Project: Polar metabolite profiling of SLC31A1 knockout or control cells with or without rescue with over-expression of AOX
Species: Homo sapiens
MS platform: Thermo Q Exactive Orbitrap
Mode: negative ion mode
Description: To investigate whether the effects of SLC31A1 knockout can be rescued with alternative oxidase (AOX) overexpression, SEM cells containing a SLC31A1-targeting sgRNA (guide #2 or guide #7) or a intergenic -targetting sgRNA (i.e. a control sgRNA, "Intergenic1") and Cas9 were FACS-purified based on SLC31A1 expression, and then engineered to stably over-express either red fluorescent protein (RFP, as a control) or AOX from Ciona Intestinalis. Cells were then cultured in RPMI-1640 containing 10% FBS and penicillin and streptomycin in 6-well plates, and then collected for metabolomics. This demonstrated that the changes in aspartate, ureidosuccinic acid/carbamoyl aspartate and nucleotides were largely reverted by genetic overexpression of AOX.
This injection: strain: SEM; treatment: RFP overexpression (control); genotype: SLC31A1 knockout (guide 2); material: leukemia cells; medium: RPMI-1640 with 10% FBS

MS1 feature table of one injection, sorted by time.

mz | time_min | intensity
339.085 | 3.33 | 5.7e5
168.966 | 3.33 | 5.0e5
430.931 | 3.35 | 8.5e5
520.964 | 3.35 | 5.1e5
257.938 | 3.35 | 4.7e5
152.984 | 3.36 | 1.0e6
114.968 | 3.36 | 6.8e5
384.944 | 3.36 | 4.8e5
228.998 | 3.36 | 3.8e5
243.990 | 3.36 | 3.6e5
230.947 | 3.38 | 9.6e5
155.986 | 3.38 | 7.5e5
181.992 | 3.38 | 6.0e5
138.980 | 3.41 | 7.8e5
87.996 | 3.41 | 7.6e5
80.965 | 3.41 | 6.7e5
255.063 | 3.41 | 6.0e5
108.003 | 3.41 | 4.4e5
170.958 | 3.43 | 1.3e6
128.964 | 3.43 | 9.1e5
127.972 | 3.43 | 7.8e5
290.957 | 3.43 | 6.4e5
395.914 | 3.45 | 9.5e5
197.992 | 3.46 | 8.9e5
200.984 | 3.46 | 8.8e5
206.990 | 3.46 | 6.3e5
140.991 | 3.46 | 5.6e5
275.013 | 3.46 | 5.6e5
302.015 | 3.46 | 4.2e5
112.987 | 3.48 | 1.2e6
198.002 | 3.48 | 1.1e6
243.989 | 3.48 | 7.2e5
176.984 | 3.50 | 8.6e5
306.843 | 3.50 | 6.2e5
111.994 | 3.53 | 1.5e6
256.047 | 3.53 | 8.2e5
138.980 | 3.55 | 1.4e6
230.995 | 3.55 | 1.0e6
197.977 | 3.58 | 1.3e6
78.906 | 3.58 | 7.8e5
76.748 | 3.58 | 6.1e5
286.971 | 3.58 | 5.9e5
394.765 | 3.60 | 1.3e6
260.013 | 3.60 | 6.4e5
273.992 | 3.60 | 3.7e5
184.023 | 3.60 | 1.5e6
154.995 | 3.60 | 1.3e6
230.947 | 3.60 | 1.1e6
197.006 | 3.60 | 8.1e5
416.947 | 3.60 | 7.1e5
189.992 | 3.63 | 1.1e6
305.979 | 3.65 | 1.3e6
138.981 | 3.65 | 1.2e6
228.008 | 3.65 | 1.1e6
121.041 | 3.65 | 7.6e5
258.874 | 3.65 | 5.1e5
169.996 | 3.68 | 1.2e6
128.964 | 3.68 | 1.0e6
275.013 | 3.68 | 8.8e5
80.965 | 3.70 | 9.0e5
138.943 | 3.70 | 8.4e5
246.985 | 3.70 | 7.7e5
257.864 | 3.73 | 1.1e6
302.015 | 3.73 | 8.7e5
142.963 | 3.75 | 1.2e6
140.051 | 3.75 | 1.1e6
294.961 | 3.75 | 9.3e5
307.128 | 3.75 | 7.0e5
150.990 | 3.80 | 9.1e5
197.977 | 3.85 | 1.5e6
255.234 | 3.85 | 7.2e5
169.996 | 3.87 | 1.3e6
151.994 | 3.87 | 7.7e5
263.974 | 3.89 | 5.8e5
823.917 | 3.90 | 1.3e6
306.843 | 3.95 | 9.3e5
167.988 | 3.95 | 9.1e5
395.187 | 3.96 | 1.5e6
108.004 | 3.97 | 1.2e6
228.998 | 3.99 | 1.0e6
176.984 | 4.02 | 1.4e6
76.748 | 4.02 | 8.1e5
303.957 | 4.06 | 7.2e5
261.990 | 4.07 | 1.5e6
108.003 | 4.07 | 1.2e6
198.986 | 4.09 | 1.2e6
170.992 | 4.12 | 1.3e6
153.947 | 4.12 | 1.1e6
175.982 | 4.14 | 1.5e6
235.978 | 4.14 | 1.5e6
305.979 | 4.14 | 1.2e6
306.849 | 4.16 | 5.3e5
229.016 | 4.21 | 1.5e6
275.013 | 4.21 | 1.3e6
167.988 | 4.21 | 1.1e6
88.107 | 4.24 | 1.5e6
78.906 | 4.24 | 1.0e6
200.984 | 4.26 | 1.5e6
307.130 | 4.31 | 1.3e6
822.914 | 4.34 | 1.5e6
138.968 | 4.34 | 8.5e5
88.107 | 4.36 | 1.5e6
241.974 | 4.36 | 1.4e6
618.959 | 4.36 | 1.4e6
260.013 | 4.38 | 1.1e6
379.008 | 4.39 | 1.4e6
138.943 | 4.39 | 1.2e6
303.957 | 4.43 | 9.3e5
307.128 | 4.44 | 1.5e6
154.048 | 4.44 | 1.1e6
310.978 | 4.48 | 1.3e6
76.748 | 4.48 | 1.2e6
307.033 | 4.53 | 8.8e5
108.004 | 4.53 | 1.4e6
202.014 | 4.53 | 1.1e6
306.842 | 4.55 | 1.2e6
178.988 | 4.58 | 1.5e6
228.009 | 4.58 | 1.4e6
241.974 | 4.61 | 1.5e6
139.029 | 4.63 | 1.3e6
307.128 | 4.66 | 1.4e6
310.978 | 4.68 | 1.5e6
263.974 | 4.70 | 7.3e5
399.961 | 4.71 | 1.1e6
201.997 | 4.73 | 1.4e6
153.946 | 4.73 | 1.4e6
255.233 | 4.73 | 8.3e5
303.957 | 4.75 | 9.5e5
306.842 | 4.77 | 9.8e5
129.019 | 4.80 | 1.4e6
428.934 | 4.88 | 1.1e6
228.997 | 4.88 | 1.0e6
194.011 | 4.93 | 1.3e6
243.989 | 4.95 | 1.4e6
307.128 | 4.97 | 1.1e6
259.949 | 4.97 | 9.1e5
167.988 | 4.98 | 1.3e6
396.909 | 5.04 | 1.1e6
153.946 | 5.05 | 1.4e6
263.974 | 5.05 | 1.0e6
169.995 | 5.10 | 1.5e6
173.007 | 5.10 | 1.5e6
202.014 | 5.10 | 1.4e6
76.748 | 5.12 | 1.3e6
302.015 | 5.14 | 1.0e6
307.129 | 5.15 | 1.1e6
244.007 | 5.15 | 1.1e6
78.906 | 5.17 | 1.5e6
141.985 | 5.17 | 1.3e6
241.974 | 5.17 | 1.2e6
286.971 | 5.17 | 9.9e5
176.984 | 5.20 | 1.5e6
235.977 | 5.20 | 1.0e6
228.997 | 5.20 | 7.5e5
350.953 | 5.22 | 5.9e5
257.938 | 5.22 | 1.4e6
199.022 | 5.22 | 1.1e6
170.020 | 5.22 | 1.1e6
153.946 | 5.22 | 8.5e5
277.991 | 5.24 | 1.5e6
138.979 | 5.25 | 1.1e6
339.085 | 5.25 | 8.4e5
277.009 | 5.27 | 5.9e5
428.934 | 5.27 | 1.5e6
259.970 | 5.27 | 1.3e6
122.025 | 5.30 | 1.2e6
123.056 | 5.30 | 8.8e5
179.996 | 5.30 | 8.1e5
154.048 | 5.30 | 6.5e5
151.051 | 5.32 | 7.9e5
178.987 | 5.32 | 7.3e5
222.982 | 5.32 | 7.0e5
278.998 | 5.32 | 3.9e5
594.979 | 5.34 | 8.3e5
150.002 | 5.37 | 1.2e6
255.233 | 5.37 | 8.2e5
147.015 | 5.37 | 4.9e5
395.168 | 5.39 | 1.3e6
258.018 | 5.39 | 1.0e6
246.023 | 5.39 | 1.0e6
306.967 | 5.39 | 1.5e6
198.002 | 5.39 | 1.2e6
197.977 | 5.39 | 9.7e5
307.000 | 5.39 | 9.7e5
243.985 | 5.39 | 9.6e5
201.002 | 5.39 | 6.2e5
154.004 | 5.42 | 1.1e6
399.961 | 5.42 | 3.7e5
258.977 | 5.44 | 1.1e6
759.974 | 5.44 | 9.9e5
189.992 | 5.44 | 8.8e5
217.021 | 5.47 | 8.8e5
228.951 | 5.47 | 6.8e5
156.996 | 5.47 | 6.5e5
230.009 | 5.47 | 5.6e5
258.018 | 5.49 | 9.5e5
395.914 | 5.49 | 8.1e5
94.996 | 5.49 | 1.2e6
199.022 | 5.49 | 6.0e5
256.047 | 5.49 | 4.0e5
